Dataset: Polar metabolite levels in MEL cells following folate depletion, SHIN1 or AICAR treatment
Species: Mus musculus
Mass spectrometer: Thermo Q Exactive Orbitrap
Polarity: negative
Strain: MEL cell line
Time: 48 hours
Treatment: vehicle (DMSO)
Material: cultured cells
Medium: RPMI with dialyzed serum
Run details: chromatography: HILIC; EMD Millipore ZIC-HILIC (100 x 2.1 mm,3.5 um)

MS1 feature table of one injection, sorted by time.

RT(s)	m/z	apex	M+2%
8	95.980	2.5e5	-
15	128.035	1.6e5	-
21	105.019	2.3e5	-
26	135.030	4.7e5	-
29	96.977	1.8e5	-
32	128.035	1.6e5	-
35	117.928	8.0e4	-
37	94.993	7.1e4	-
38	135.945	9.0e4	-
43	94.993	6.9e4	-
44	105.019	2.2e5	-
49	94.993	6.5e4	-
52	128.035	1.6e5	-
53	75.009	1.3e5	-
55	105.019	2.3e5	-
59	96.977	1.7e5	-
61	76.970	3.3e5	-
68	95.980	2.6e5	-
68	141.924	8.2e4	-
71	96.977	1.6e5	-
73	76.970	3.0e5	-
74	94.993	6.2e4	-
76	105.019	2.1e5	-
79	96.977	1.7e5	-
82	105.019	2.0e5	-
86	100.985	4.5e5	-
94	116.928	4.6e5	-
98	773.537	8.8e5	22
98	865.506	5.0e5	-
98	745.504	4.1e5	-
98	793.505	2.4e5	-
98	791.490	2.1e5	-
98	771.521	1.8e5	-
98	719.489	1.3e5	-
98	797.537	1.3e5	-
98	817.505	1.2e5	-
98	795.518	1.1e5	-
98	769.505	7.9e4	-
98	403.753	7.6e4	-
98	462.256	7.0e4	-
